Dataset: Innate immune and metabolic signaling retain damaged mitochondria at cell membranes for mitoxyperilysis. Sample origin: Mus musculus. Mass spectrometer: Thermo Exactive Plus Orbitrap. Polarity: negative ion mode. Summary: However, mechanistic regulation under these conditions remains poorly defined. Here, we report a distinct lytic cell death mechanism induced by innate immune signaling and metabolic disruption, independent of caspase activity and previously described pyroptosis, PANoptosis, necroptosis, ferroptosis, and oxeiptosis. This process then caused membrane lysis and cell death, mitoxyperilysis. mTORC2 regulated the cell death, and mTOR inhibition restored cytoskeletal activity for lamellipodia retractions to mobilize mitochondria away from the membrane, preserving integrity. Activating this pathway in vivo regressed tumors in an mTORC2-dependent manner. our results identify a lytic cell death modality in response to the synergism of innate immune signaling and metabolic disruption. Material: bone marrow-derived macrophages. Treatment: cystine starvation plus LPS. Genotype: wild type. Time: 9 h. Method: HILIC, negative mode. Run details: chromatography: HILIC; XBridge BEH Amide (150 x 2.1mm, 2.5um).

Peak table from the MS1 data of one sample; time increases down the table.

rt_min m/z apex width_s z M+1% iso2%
10.42 261.0913 9.8e5 15 1 9 4
10.46 103.0401 9.7e5 20 1 3 -
10.50 141.0170 1.3e6 100 - - -
10.62 834.5316 1.1e6 17 - - -
10.66 810.5321 9.9e5 27 1 43 -
10.70 192.0667 3.1e6 20 1 8 -
10.70 464.3144 3.0e6 10 1 25 4
10.74 885.5533 1.5e7 15 1 51 19
10.74 883.5380 4.6e6 12 1 51 -
10.74 60.0167 1.6e6 185 - - -
10.79 737.5390 5.7e6 12 1 45 29
10.79 462.2988 3.6e6 12 1 23 -
10.79 761.5849 1.2e6 12 1 45 11
10.83 857.5229 2.6e6 10 1 46 -
10.87 558.3337 8.9e6 10 1 31 30
10.87 436.2834 7.7e6 10 1 22 3
10.87 760.5171 4.6e6 29 1 42 9
10.87 786.5324 2.5e6 32 1 49 -
10.87 582.3779 1.5e6 10 1 27 -
10.87 859.5391 1.2e6 12 1 43 -
10.91 788.5480 5.4e6 39 1 47 11
10.91 861.5541 3.8e6 15 1 50 19
10.91 556.3181 1.9e6 10 1 28 29
10.95 162.8425 1.2e6 12 - - -
10.95 835.5364 1.1e6 17 1 52 -
11.03 530.3013 6.4e6 10 1 25 30
11.03 178.0510 4.7e6 27 1 8 -
11.03 480.3094 4.6e6 12 1 22 3
11.07 164.8394 1.0e6 37 - - -
11.11 243.1349 2.3e6 15 1 9 -
11.11 478.2937 1.1e6 12 1 26 -
11.11 516.3222 1.0e6 10 - - -
11.15 181.0507 4.2e6 37 1 9 -
11.19 251.0785 2.0e6 27 1 9 -
11.19 452.2782 1.3e6 10 1 20 -
11.24 558.3338 2.0e6 10 1 24 26
11.24 462.2989 1.4e6 10 1 23 -
11.32 436.2833 2.2e6 10 1 21 -
11.36 619.2905 1.8e6 12 1 27 -
11.40 530.3012 1.8e6 7 1 24 30
11.44 190.0544 6.2e6 15 1 7 4
11.44 480.3092 1.4e6 10 1 21 -
11.44 597.3047 1.0e6 10 1 32 -
11.65 619.2903 1.0e6 12 1 32 -
11.69 599.3203 1.0e7 10 1 30 6
11.73 597.3046 2.4e6 10 1 33 -
11.73 261.0912 1.0e6 12 1 9 -
11.77 311.1400 1.7e6 22 1 17 -
11.77 585.3411 9.4e5 12 1 30 5
11.93 135.0313 9.1e7 24 1 6 -
11.93 171.0079 5.6e6 21 1 4 32
11.93 160.8421 1.3e6 10 - - -
11.93 162.8392 1.3e6 10 1 5 18
11.93 136.0283 1.2e6 21 1 4 -
12.01 279.0388 5.5e7 14 1 10 34
12.01 243.0621 1.1e7 24 1 7 1
12.13 277.1557 6.4e6 17 1 13 -
12.21 302.0661 3.6e8 21 1 11 32
12.21 134.0473 1.6e7 21 1 5 -
12.21 326.1105 7.9e6 21 1 12 1
12.21 303.0643 5.1e6 19 - - -
12.21 266.0893 5.1e6 21 1 9 -
12.21 305.0604 1.6e6 21 1 31 -
12.21 281.0544 1.0e6 24 - - -
12.25 117.0194 2.9e6 65 - - -
12.25 261.0912 1.7e6 14 1 9 4
12.29 162.0422 2.6e6 34 - - -
12.33 251.0784 1.6e6 24 1 9 -
12.49 89.0243 2.0e7 73 1 3 -
12.57 151.0262 2.5e7 22 1 5 -
12.57 160.8421 1.8e6 10 - - -
12.57 162.8392 1.8e6 10 - - -
12.57 619.2905 1.2e6 12 1 29 -
12.69 157.0367 1.5e7 22 1 4 1
12.73 218.1033 2.9e7 34 1 10 1
12.73 599.3204 4.6e6 12 1 31 5
12.73 254.0799 1.5e6 12 1 7 26
12.82 160.8421 2.7e6 12 - - -
12.82 162.8394 2.5e6 12 - - -
12.82 597.3047 1.5e6 10 1 28 -
12.86 196.0728 1.1e6 22 1 7 -
12.98 277.1556 5.3e6 20 1 16 1
13.02 164.8394 1.0e6 85 - - -
13.19 135.0311 6.1e6 19 1 5 -
13.23 268.0713 3.8e6 34 - - -
13.34 263.1400 1.2e6 31 1 15 -
13.38 243.1713 1.8e7 24 1 12 1
13.38 279.1478 1.1e6 24 1 12 -
13.42 557.3309 4.7e6 12 1 23 3
13.42 334.1230 2.1e6 17 1 17 5
13.46 298.0698 4.7e6 14 1 9 29
13.50 135.0311 6.4e6 10 - - -
13.54 267.0732 4.1e8 31 1 11 1
13.54 303.0501 8.1e7 31 1 10 33
13.54 164.8364 4.1e6 19 - - -
13.58 694.8797 1.1e6 12 2 56 -
13.70 174.0458 7.2e6 10 1 4 68
13.74 327.1350 1.0e7 15 1 19 1
13.95 263.1399 5.6e6 12 1 13 1
13.99 302.1509 4.2e6 12 1 15 -
